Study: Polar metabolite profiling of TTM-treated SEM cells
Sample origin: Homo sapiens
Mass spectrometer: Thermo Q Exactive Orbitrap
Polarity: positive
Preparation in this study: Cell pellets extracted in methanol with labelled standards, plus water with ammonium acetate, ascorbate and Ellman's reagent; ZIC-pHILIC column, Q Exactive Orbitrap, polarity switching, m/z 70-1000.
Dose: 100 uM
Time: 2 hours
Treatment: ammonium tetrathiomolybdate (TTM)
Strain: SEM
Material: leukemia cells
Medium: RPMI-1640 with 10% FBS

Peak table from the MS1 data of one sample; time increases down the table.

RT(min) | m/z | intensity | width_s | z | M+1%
7.39 | 122.024 | 2.3e5 | 28 | - | -
7.39 | 459.140 | 2.2e5 | 8 | - | -
7.39 | 344.135 | 2.0e5 | 22 | - | -
7.39 | 391.012 | 1.6e5 | 8 | - | -
7.41 | 127.076 | 4.9e5 | 17 | - | -
7.41 | 119.050 | 4.2e5 | 16 | - | -
7.41 | 329.135 | 2.8e5 | 21 | - | -
7.41 | 118.065 | 2.4e5 | 13 | - | -
7.41 | 475.157 | 2.4e5 | 15 | - | -
7.41 | 299.124 | 1.8e5 | 25 | - | -
7.41 | 164.056 | 1.8e5 | 31 | - | -
7.41 | 313.070 | 1.7e5 | 8 | - | -
7.43 | 409.146 | 4.9e5 | 13 | - | -
7.43 | 197.093 | 4.3e5 | 23 | - | -
7.43 | 133.069 | 1.9e5 | 21 | - | -
7.45 | 128.071 | 4.7e5 | 23 | - | -
7.45 | 124.063 | 4.1e5 | 17 | - | -
7.45 | 275.135 | 3.2e5 | 20 | - | -
7.45 | 151.080 | 3.0e5 | 29 | - | -
7.45 | 342.082 | 1.9e5 | 30 | - | -
7.45 | 197.056 | 1.9e5 | 16 | - | -
7.45 | 387.141 | 1.8e5 | 10 | - | -
7.45 | 209.056 | 1.8e5 | 10 | - | -
7.45 | 363.141 | 1.6e5 | 16 | - | -
7.47 | 209.093 | 3.7e5 | 18 | - | -
7.49 | 174.040 | 6.3e5 | 28 | - | -
7.49 | 416.003 | 1.5e5 | 10 | - | -
7.51 | 190.085 | 4.8e5 | 15 | - | -
7.51 | 200.067 | 2.3e5 | 15 | - | -
7.51 | 307.114 | 1.5e5 | 15 | - | -
7.53 | 276.072 | 7.1e5 | 21 | - | -
7.53 | 413.141 | 3.7e5 | 16 | - | -
7.53 | 154.070 | 3.4e5 | 21 | - | -
7.53 | 352.136 | 3.3e5 | 16 | - | -
7.53 | 189.081 | 2.7e5 | 14 | - | -
7.53 | 336.093 | 1.9e5 | 10 | - | -
7.54 | 148.061 | 7.8e5 | 20 | - | -
7.54 | 143.155 | 6.9e5 | 399 | - | -
7.54 | 194.066 | 5.7e5 | 16 | - | -
7.54 | 339.140 | 5.6e5 | 21 | - | -
7.54 | 136.113 | 4.7e5 | 279 | - | -
7.54 | 122.082 | 4.2e5 | 12 | - | -
7.54 | 389.120 | 2.9e5 | 22 | - | -
7.54 | 138.092 | 2.6e5 | 91 | - | -
7.54 | 256.094 | 1.9e5 | 21 | - | -
7.54 | 281.114 | 1.7e5 | 6 | - | -
7.54 | 254.114 | 1.4e5 | 16 | - | -
7.56 | 170.093 | 8.1e5 | 106 | - | -
7.56 | 271.152 | 2.9e5 | 36 | - | -
7.56 | 172.025 | 2.6e5 | 20 | - | -
7.56 | 327.130 | 2.3e5 | 12 | - | -
7.56 | 288.072 | 2.0e5 | 35 | - | -
7.58 | 160.134 | 4.7e5 | 13 | - | -
7.58 | 158.082 | 3.7e5 | 33 | - | -
7.58 | 316.065 | 2.6e5 | 21 | - | -
7.58 | 264.072 | 2.5e5 | 29 | - | -
7.58 | 402.104 | 2.0e5 | 33 | - | -
7.58 | 193.061 | 1.9e5 | 30 | - | -
7.58 | 122.060 | 1.7e5 | 31 | - | -
7.58 | 328.115 | 1.6e5 | 16 | - | -
7.60 | 236.015 | 5.3e5 | 26 | - | -
7.60 | 318.130 | 4.5e5 | 31 | - | -
7.60 | 117.114 | 3.4e5 | 24 | - | -
7.60 | 194.057 | 2.4e5 | 25 | - | -
7.60 | 233.066 | 2.4e5 | 47 | - | -
7.60 | 372.093 | 2.3e5 | 25 | - | -
7.60 | 244.094 | 2.1e5 | 17 | - | -
7.60 | 240.051 | 1.8e5 | 25 | - | -
7.60 | 268.093 | 1.6e5 | 13 | - | -
7.60 | 77.091 | 1.6e5 | 6 | - | -
7.60 | 434.131 | 1.6e5 | 32 | - | -
7.60 | 285.072 | 1.4e5 | 17 | - | -
7.62 | 211.108 | 5.8e5 | 17 | - | -
7.62 | 177.087 | 4.4e5 | 25 | - | -
7.62 | 156.139 | 2.2e5 | 80 | - | -
7.64 | 285.109 | 9.7e5 | 25 | - | -
7.64 | 308.157 | 3.7e5 | 24 | - | -
7.64 | 276.119 | 2.6e5 | 20 | - | -
7.64 | 304.114 | 2.1e5 | 17 | - | -
7.64 | 295.093 | 2.1e5 | 20 | - | -
7.64 | 228.099 | 1.8e5 | 15 | - | -
7.64 | 373.076 | 1.7e5 | 20 | - | -
7.66 | 230.028 | 7.0e5 | 27 | - | -
7.66 | 176.129 | 6.9e5 | 15 | - | -
7.66 | 144.102 | 5.4e5 | 15 | - | -
7.66 | 318.081 | 5.0e5 | 26 | - | -
7.66 | 230.187 | 4.0e5 | 45 | - | -
7.66 | 241.119 | 2.8e5 | 28 | - | -
7.66 | 354.140 | 2.2e5 | 26 | - | -
7.66 | 281.077 | 1.6e5 | 8 | - | -
7.66 | 147.029 | 1.6e5 | 23 | - | -
7.68 | 176.056 | 1.4e5 | 6 | - | -
7.68 | 143.046 | 1.4e5 | 6 | - | -
7.70 | 89.035 | 4.9e5 | 14 | - | -
7.70 | 302.099 | 3.8e5 | 37 | - | -
7.70 | 403.086 | 3.3e5 | 22 | - | -
7.70 | 296.098 | 2.8e5 | 22 | - | -
7.70 | 398.130 | 2.4e5 | 25 | - | -
7.70 | 259.141 | 2.2e5 | 13 | - | -
7.70 | 250.051 | 1.7e5 | 10 | - | -
